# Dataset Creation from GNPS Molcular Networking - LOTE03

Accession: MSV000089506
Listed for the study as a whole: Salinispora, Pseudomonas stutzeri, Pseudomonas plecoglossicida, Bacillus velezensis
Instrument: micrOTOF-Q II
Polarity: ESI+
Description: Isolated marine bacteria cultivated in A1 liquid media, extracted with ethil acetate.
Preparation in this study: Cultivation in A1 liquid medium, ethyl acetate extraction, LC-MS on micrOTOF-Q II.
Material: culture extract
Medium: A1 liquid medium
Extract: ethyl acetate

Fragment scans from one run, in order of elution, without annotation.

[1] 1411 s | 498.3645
103.0349 87
105.0779 6
109.0612 21
120.0425 6
273.2383 6
279.1436 10
295.1789 19
307.2274 38
323.1791 6
341.1819 52
342.1761 10
379.2344 7
379.3218 7
411.1865 8
423.3446 9
435.3127 11
457.2898 28
458.2942 9
481.3444 45
482.3414 14
495.2831 24
496.2884 100

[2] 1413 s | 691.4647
107.0902 8
121.0730 8
133.0876 8
275.2203 8
277.2163 83
278.2199 23
303.2230 12
319.2325 7
321.2451 34
322.2423 13
327.2162 8
353.2308 14
355.2551 14
365.2669 9
371.2313 8
397.2403 13
471.3113 7
579.3264 25
580.3324 12
603.4097 9
647.4019 8
691.4725 100

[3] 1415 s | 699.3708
696.4445 1
697.4586 1
699.3702 100

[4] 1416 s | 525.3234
105.0642 31
119.0508 100
261.1779 12
333.2047 17
335.2212 15
336.2363 15
351.2285 52
352.2404 31
353.2452 22
355.2702 14
369.2456 78
370.2488 40
371.2606 67
413.2691 87
414.2684 68
431.2687 31
432.2679 21
471.3705 12
487.3314 44
488.3409 31
489.3145 19
522.3567 13

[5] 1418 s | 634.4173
103.0355 21
107.0824 1
121.0634 6
131.0683 1
147.0768 1
277.2162 7
279.1452 2
297.1643 1
303.2294 1
321.2405 6
322.2467 2
323.1698 3
365.2642 1
367.1964 1
373.2186 2
459.2553 1
505.2631 13
506.2665 3
617.3881 19
618.3928 8
619.3918 2
634.4141 100

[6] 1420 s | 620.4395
118.0731 4
119.0747 4
121.0610 16
131.0677 3
133.0840 21
147.0792 6
177.1156 4
277.2155 15
278.2152 3
309.1892 3
321.2397 10
491.2831 20
492.2841 6
515.3540 2
559.3808 3
603.4076 81
604.4128 36
605.4128 8
620.4340 100

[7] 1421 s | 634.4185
103.0354 34
104.0379 2
118.0734 2
119.0698 3
121.0618 11
131.0677 3
133.0860 3
135.0824 2
147.0739 4
277.2142 9
278.2205 2
279.1464 3
321.2403 7
322.2408 2
323.1709 3
373.2149 2
505.2622 16
506.2648 5
617.3862 25
618.3920 10
619.3936 2
634.4139 100

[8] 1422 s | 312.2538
95.0802 8
107.0869 21
108.1063 8
111.0741 6
112.0797 5
121.0910 11
125.0973 6
129.0635 6
248.9477 5
265.1322 9
266.0850 76
266.2505 12
267.0878 40
268.0876 9
269.0793 8
279.2169 8
283.1548 11
294.0720 24
295.0869 100
295.3286 5
296.0990 29
312.2503 74

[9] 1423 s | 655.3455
312.2519 40
330.2630 100
655.3416 38

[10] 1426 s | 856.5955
312.2507 15
313.2544 10
330.2626 100
331.2651 65
332.2672 10

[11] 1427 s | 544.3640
103.0356 11
105.0671 5
107.0817 5
119.0801 6
131.0751 4
133.0966 4
145.0992 4
277.2159 4
285.1692 4
337.2506 5
355.2629 100
356.2661 29
357.2676 4
373.2728 26
374.2753 6
417.2108 17
529.3329 6
544.3627 9

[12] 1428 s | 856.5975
312.2537 18
313.2568 8
330.2623 100
331.2631 58
332.2698 14

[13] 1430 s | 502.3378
103.0355 42
105.0669 3
118.0728 3
119.0736 3
121.0621 12
131.0685 10
135.0804 3
271.1502 4
277.2150 25
278.2162 5
309.1687 16
310.1671 3
315.1792 3
321.2402 8
327.1784 8
373.1857 100
374.1857 20
375.1853 4
485.3086 11
486.3123 3
502.3353 26

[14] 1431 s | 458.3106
103.0369 28
105.0660 4
121.0619 12
135.0763 4
265.1424 14
277.2149 9
283.1532 12
289.2177 6
329.1589 100
330.1630 15
458.3066 11

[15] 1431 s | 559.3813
91.0494 9
121.0600 17
259.2035 9
277.2179 49
278.2212 31
293.2544 10
321.2346 40
375.2046 12
380.3135 11
385.2285 12
403.2303 48
404.2342 31
405.2085 13
411.1427 10
427.2836 11
447.2583 51
515.3573 100
516.3687 28
542.3192 10
556.3169 26
557.3456 10
559.3731 48

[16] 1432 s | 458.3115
91.0466 4
103.0368 32
105.0648 7
107.0822 4
121.0644 11
131.0660 4
265.1427 12
277.2140 9
283.1503 18
289.2173 6
329.1589 100
330.1609 19
458.3089 10

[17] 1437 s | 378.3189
95.0842 24
105.0703 12
107.0730 22
143.0804 10
145.1098 25
271.2024 90
272.2171 23
277.2037 20
285.2231 16
299.1770 11
300.2115 13
309.2766 10
310.1582 10
312.2271 11
314.2411 10
325.2433 29
329.1554 12
331.2387 34
343.2551 100
344.2558 35
361.2655 25
376.2108 96

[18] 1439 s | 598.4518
115.0763 9
117.0849 8
266.1550 6
273.2034 8
291.2083 7
309.2300 10
324.1164 8
325.2733 6
330.1877 6
331.2441 10
343.2291 6
353.2476 6
355.2525 7
367.2870 7
371.2525 8
425.2369 8
429.3080 6
519.2427 7
581.4171 52
582.4185 26
595.3514 8
598.4507 100

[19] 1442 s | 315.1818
97.0865 40
105.0566 90
109.0857 33
110.1058 45
115.0487 47
121.0716 47
257.2833 49
267.1768 42
268.2049 36
269.0794 43
269.1797 66
270.2067 48
270.9827 42
271.2335 34
279.2221 87
289.1851 41
296.2876 51
297.2914 44
299.1974 72
300.1813 100
308.9083 44
313.3543 35

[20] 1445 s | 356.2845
91.0502 36
93.0631 23
95.0816 12
103.0517 78
115.0490 8
119.0603 11
121.0677 100
122.0672 14
134.0720 8
139.0691 10
227.1176 25
228.1273 11
259.1891 12
260.1772 8
277.2033 15
279.1302 9
279.2325 10
298.1759 10
338.3145 8
339.2216 13
340.3252 15
354.2238 23

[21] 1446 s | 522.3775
105.0630 3
271.1752 5
321.2355 9
337.2545 6
355.2622 100
356.2617 26
357.2712 4
373.2704 23
374.2739 5
522.3732 4

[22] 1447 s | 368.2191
95.0407 34
97.0606 34
103.0445 43
107.0765 84
109.0513 36
115.0790 100
117.0639 53
265.1832 43
275.2280 39
281.0806 35
301.2203 43
303.2276 52
318.1997 60
319.1980 41
324.3257 89
334.2412 48
349.2567 96
350.2827 55
351.2796 51
365.3922 42
366.2553 43
366.3367 34

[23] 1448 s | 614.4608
105.0621 13
119.0825 11
295.2023 9
319.2359 13
337.2498 61
338.2529 10
352.2432 8
355.2625 13
369.2775 10
381.2821 9
399.2838 8
543.4013 100
544.4094 41
545.4128 9
561.4099 70
562.4089 58
563.3986 10
578.3256 8
579.3903 13
597.4319 9
598.4631 9
612.4094 9

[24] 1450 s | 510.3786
95.0739 9
105.0653 11
121.0594 4
133.0996 5
337.2453 4
338.2732 4
353.2351 9
355.2589 100
356.2664 23
357.2866 4
371.2548 43
372.2674 5
373.2732 29
374.2320 9
439.3762 4
442.2927 9
457.3263 11
460.2737 21
492.3048 5
495.3035 4
508.2588 9
510.3750 27

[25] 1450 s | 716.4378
105.0659 90
106.0778 7
121.0587 12
269.1517 6
299.1919 9
330.2579 19
352.2373 21
353.2458 10
355.2708 8
373.2311 15
375.2105 9
390.1962 31
491.2839 12
595.3403 39
596.3488 22
655.3801 7
699.4068 67
700.4123 31
701.4142 7
713.4128 11
714.4610 9
716.4329 100

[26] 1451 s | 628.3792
105.0716 42
269.1673 31
299.1977 44
300.1102 24
312.2449 49
327.1753 26
330.2646 100
355.2801 51
373.2304 25
374.2404 27
419.1774 28
454.2926 23
507.2852 64
524.2515 24
561.3277 26
578.3028 39
579.3170 25
591.3334 28
611.3511 48
612.3629 56
625.2905 34
626.3625 39

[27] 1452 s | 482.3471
105.0661 4
337.2484 7
369.2762 100
370.2791 26
371.2881 3
387.2864 16
388.2903 5
429.2958 10
482.3430 4

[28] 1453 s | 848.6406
322.1299 18
340.0893 18
351.2511 21
355.2766 25
368.3289 20
385.2643 19
416.2401 20
421.2373 30
436.3048 20
474.3145 21
480.3141 23
486.3248 21
503.2493 23
519.2848 24
523.3943 33
531.3176 100
683.3533 18
718.3734 20
813.4446 19
814.5533 23
816.3617 19
832.6204 38

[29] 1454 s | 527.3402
105.0667 4
107.0818 4
119.0821 3
121.0978 3
319.2375 5
337.2505 29
338.2540 8
355.2617 100
356.2651 32
357.2648 6
371.2551 5
373.2724 71
374.2762 19
375.2745 4

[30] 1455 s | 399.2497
98.9773 32
101.0909 4
105.0673 4
271.1505 11
299.1606 100
300.1626 15
399.2493 20

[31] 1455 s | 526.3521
105.0662 3
107.0811 3
319.2411 5
337.2502 27
338.2484 5
355.2616 100
356.2664 24
357.2703 4
371.2544 4
373.2704 68
374.2752 18
375.2761 3

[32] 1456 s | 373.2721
91.0535 4
105.0647 11
107.0817 8
109.1103 4
261.1892 4
303.2298 4
309.2491 4
319.2468 11
327.2162 3
335.2432 4
337.2516 53
338.2531 17
353.2463 9
355.2591 100
356.2696 30
357.2676 3
371.2509 28

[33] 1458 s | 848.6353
106.0776 33
292.2198 69
313.2737 31
342.2161 46
343.1215 100
349.2744 57
367.1038 31
367.2704 47
395.2404 31
399.2324 38
407.2892 64
423.3180 31
424.2228 38
451.2564 46
465.3322 52
466.3214 35
520.2581 44
531.2900 73
832.5917 65
833.5919 39
834.5710 40
836.4872 53

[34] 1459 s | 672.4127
103.0508 9
105.0658 100
106.0960 16
267.1293 9
357.2090 11
373.2139 20
378.2386 9
411.3036 9
447.2603 12
535.4518 15
551.3240 71
552.3226 30
553.3167 9
618.3492 8
619.3656 11
655.3723 65
656.3773 37
657.3823 14
670.2590 15
670.3612 12
670.4603 10
672.4068 80

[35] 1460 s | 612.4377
301.2146 10
317.2244 10
335.2351 45
336.2308 11
353.2453 36
354.2514 11
379.2669 9
385.2692 32
386.2723 10
397.2676 19
421.2926 75
422.2927 16
528.3085 30
541.3765 14
559.3937 97
560.3979 44
561.4062 10
564.3283 100
565.3362 29
577.4000 10
595.4155 15
612.4380 50

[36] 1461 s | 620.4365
107.0473 5
121.0624 10
133.0842 4
277.2136 8
309.1841 3
321.2394 7
365.2649 4
409.2888 3
443.2754 5
491.2835 38
492.2866 13
497.3491 4
603.4062 100
604.4104 38
605.4162 6
617.4005 13
618.3928 12
620.4341 99

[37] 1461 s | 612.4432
301.2075 12
335.2362 36
336.2328 11
353.2444 35
354.2438 13
379.2636 13
385.2649 21
386.2722 9
397.2721 12
421.2931 73
422.3009 14
528.3044 29
529.3060 14
541.3881 15
559.3961 100
560.4034 42
561.4076 11
564.3304 85
565.3282 30
577.4136 8
595.4123 13
612.4384 38

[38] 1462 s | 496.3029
104.0688 9
105.0585 36
109.0670 13
142.0699 10
265.1766 12
271.1573 26
272.1491 15
284.1524 13
319.2314 32
321.2388 100
322.2532 9
327.2964 12
330.1649 21
337.2339 10
353.2635 26
354.2452 10
371.2724 42
372.2631 43
373.2472 12
375.2225 22
427.2239 10
494.3004 21

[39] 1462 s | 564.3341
107.0788 32
130.0633 20
309.2623 14
312.1499 10
354.2407 12
355.2659 37
357.2763 12
371.2550 12
372.1754 11
373.2748 100
374.2505 19
382.1759 11
385.2549 12
480.2753 11
511.3430 11
529.3115 10
530.2862 13
531.3217 22
547.3086 23
548.3153 17
561.3281 45
562.2911 28

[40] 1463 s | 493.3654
105.0636 13
109.0905 11
265.2154 11
271.1415 20
321.2399 16
325.2252 11
335.2365 38
347.2482 11
353.2429 100
354.2369 15
355.2666 31
356.2975 10
371.2535 100
372.2594 50
373.2783 25
439.3126 41
440.3210 12
447.2685 10
457.3284 43
458.3136 20
460.3320 14
491.2791 26

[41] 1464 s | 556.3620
335.2393 8
353.2383 12
354.2464 4
367.2633 8
368.2595 3
385.2717 100
386.2763 22
387.2777 5
403.2915 7

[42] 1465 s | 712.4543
107.0911 6
121.0938 8
279.2648 47
280.2644 6
282.2735 8
303.1273 8
325.0989 6
345.1192 6
353.3137 21
354.3198 13
355.2423 6
371.3104 100
372.3258 16
374.2736 6
380.2012 6
414.2471 7
440.2653 7
549.2928 7
578.3496 6
661.3389 6
709.3587 7
710.5058 11

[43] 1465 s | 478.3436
105.0270 65
107.1128 47
267.1590 46
277.1884 54
305.2174 68
307.2067 45
309.1992 55
343.1891 85
344.1557 43
347.2505 82
348.1495 42
351.2352 62
393.2191 61
401.2766 42
425.2976 86
427.3268 69
441.2553 58
445.2692 50
459.2785 64
461.3268 48
471.3369 43
476.2680 100

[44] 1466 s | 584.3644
95.0776 16
105.0673 89
271.1525 16
275.1911 17
355.2578 73
356.2790 20
359.2063 70
360.2114 32
373.2802 32
376.2201 16
414.2981 93
415.3036 35
419.2236 14
432.3044 15
463.2741 100
464.2704 33
466.2774 14
549.4438 16
551.4699 20
567.3314 29
581.3607 45
582.3679 42

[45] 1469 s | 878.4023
97.0611 10
109.0969 27
293.1870 11
327.1284 11
337.1986 10
353.2607 100
354.2769 23
355.2636 15
367.1453 10
387.2402 15
402.3492 15
413.2230 11
431.1979 15
433.1940 18
454.2548 13
501.2089 11
518.2356 13
549.3320 52
550.3242 29
742.6818 13
769.4274 12
799.2111 12

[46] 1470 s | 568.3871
121.0669 48
130.0597 41
285.2003 54
291.2280 86
292.2301 41
295.1913 41
307.2178 42
309.1948 97
355.2567 57
373.2562 63
423.1316 55
431.2340 43
452.2091 41
472.2702 50
485.2623 51
489.2511 43
517.3625 87
530.3194 52
531.3130 100
565.3081 79
566.3024 65
566.5461 54

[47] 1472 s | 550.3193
94.0721 8
95.0801 6
283.1013 5
339.1418 5
356.2503 7
358.2704 6
363.2276 7
365.1475 5
369.2693 5
413.2654 11
414.2704 6
416.3136 5
501.2896 5
513.3376 7
516.2725 6
530.3334 17
531.3222 13
532.3334 6
547.3354 5
548.3301 6
548.6068 5
550.3165 100

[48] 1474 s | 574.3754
275.1884 3
277.2159 8
293.2233 3
321.2510 5
337.2354 5
338.2594 3
351.2339 3
369.2732 100
370.2845 32
387.2821 25
388.2898 10
447.2585 19
448.2590 9
521.3054 5
559.3779 28
560.3842 11
572.3573 4
574.3835 6

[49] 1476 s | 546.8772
105.0698 4
291.2253 8
337.2482 6
338.2642 3
353.2485 3
355.2612 100
356.2743 34
357.2615 9
373.2777 17
374.2822 8
491.3168 8
492.3240 4
545.3463 7

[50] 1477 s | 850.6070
108.0832 50
274.1146 48
291.0917 48
295.3177 50
322.0739 52
353.2429 57
385.0077 77
385.2925 45
428.1841 46
443.2910 46
459.2091 46
465.3291 50
487.2773 100
507.1913 94
521.2828 55
531.1647 55
565.2681 52
577.5190 46
612.7407 65
660.1673 68
664.4857 55
673.2960 46

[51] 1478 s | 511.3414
95.0812 11
105.0670 10
117.0668 16
121.0905 14
284.1580 16
291.2092 16
319.2329 16
354.2346 14
355.2403 20
371.2510 12
444.2924 60
445.2812 23
457.3014 13
462.2962 100
463.3017 21
464.2867 12
480.3099 67
481.3043 19
493.3382 78
494.3415 29
496.4156 10
509.2941 39

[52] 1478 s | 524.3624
105.0285 90
283.2415 48
291.2258 71
309.1499 48
311.1612 63
331.1656 50
332.1650 52
355.2596 100
355.6700 45
371.2578 81
387.2321 62
403.2151 46
429.3069 46
435.2849 55
451.2275 46
489.3248 65
491.2990 60
504.2971 93
509.3729 71
521.2949 47
522.2479 69
522.3885 85

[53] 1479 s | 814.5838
335.2419 76
336.2372 45
337.2533 42
353.2480 88
354.2539 80
355.2695 100
356.2536 54
371.2521 44
372.2610 57
373.2850 22
725.5109 17
726.4943 19
743.5250 35
744.5195 87
745.5411 37
761.5325 36
762.5485 92
779.5366 39
780.5381 51
797.5292 36
798.5611 81
799.5788 24

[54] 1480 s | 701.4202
119.0825 3
337.2531 4
355.2636 100
356.2620 34
357.2683 4
373.2728 14
374.2820 5
528.2973 7
530.3163 18
531.3263 8
546.3289 4
548.3554 3
563.5002 4
682.3681 5
699.3418 5
701.4251 5

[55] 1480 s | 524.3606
91.0478 43
133.0882 56
291.2224 100
296.1489 44
301.1443 49
313.2948 33
314.2695 70
317.2350 39
325.2043 40
327.2024 67
335.2513 35
353.2224 72
359.1966 38
443.1689 35
469.2819 41
473.2744 33
489.3306 36
491.2968 40
492.1516 34
515.8058 33
522.2336 41
522.3846 67

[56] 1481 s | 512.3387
91.0469 6
107.0823 6
109.0528 5
117.0684 6
286.1837 7
353.2431 9
371.2590 11
382.1342 11
384.1477 51
385.1418 6
416.2806 5
426.2751 5
444.2881 100
445.2967 22
446.2838 7
462.3024 99
463.2963 36
464.2876 6
480.2994 37
481.3082 14
493.3397 16
494.3404 8

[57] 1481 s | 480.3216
91.0447 59
93.0603 43
105.0600 63
117.0843 47
155.0870 46
285.1669 51
297.2135 48
319.2147 65
344.1944 70
369.3012 79
379.2119 46
387.2985 44
399.2697 51
408.1963 46
422.3745 97
427.3081 83
431.2018 100
444.2912 88
445.2751 56
462.2901 80
478.2541 62
478.4072 79

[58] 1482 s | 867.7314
95.0798 18
107.0750 19
109.0893 17
110.1009 16
123.1083 20
283.2293 12
327.2828 14
393.2793 12
396.3886 13
421.3693 18
436.4086 13
489.4621 14
490.4604 17
535.4870 16
614.5511 13
681.6461 39
682.6333 100
683.6389 81
700.6417 18
760.6636 25
778.6674 15
851.7192 14

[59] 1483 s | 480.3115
91.0514 73
107.0521 57
129.0710 42
135.0871 41
269.1247 39
277.1892 87
283.1657 54
287.1912 40
297.1841 72
298.1807 51
307.2509 40
318.1627 58
323.1028 48
387.1597 40
422.3488 43
428.2956 51
433.2241 100
445.2965 59
462.2880 62
462.4046 48
478.2664 87
478.4003 41

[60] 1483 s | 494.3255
95.0769 8
97.0585 5
105.0624 7
157.0244 4
175.9832 4
307.2639 4
309.1842 4
322.3087 7
335.2332 5
353.2974 100
354.2960 22
355.3320 4
364.2216 5
371.2483 17
372.2690 6
427.2369 4
432.8101 4
433.2682 4
448.2749 4
457.2989 6
459.3119 5
492.3821 6

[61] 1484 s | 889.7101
102.0660 20
282.2652 19
298.0995 22
319.2263 19
342.1179 20
343.0592 22
381.2478 19
399.2641 27
429.2589 18
464.2469 20
472.3651 18
486.2562 28
494.3677 23
503.2924 20
635.2682 20
707.3300 22
751.5638 21
830.6823 45
831.7138 100
832.6800 42
833.3445 19
874.4009 20

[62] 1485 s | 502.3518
91.0461 18
104.0501 19
105.0630 44
106.0767 21
107.0767 37
121.0539 19
133.0799 19
265.1668 22
273.2152 18
277.2025 23
283.1800 20
288.1783 21
291.2361 100
292.2194 27
309.1903 40
313.1653 24
355.2388 18
359.2070 18
387.1599 22
429.2714 22
467.2778 18
500.3853 21

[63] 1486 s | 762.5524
117.0735 5
287.2521 5
309.1944 7
322.1743 4
351.2373 4
353.1978 4
355.2347 5
411.2403 4
523.4739 5
549.4758 5
577.5337 5
660.3792 4
711.3698 4
745.0404 4
745.5252 31
746.3643 3
746.5193 6
747.4660 6
749.5169 11
760.3915 9
760.5386 8
762.5598 100
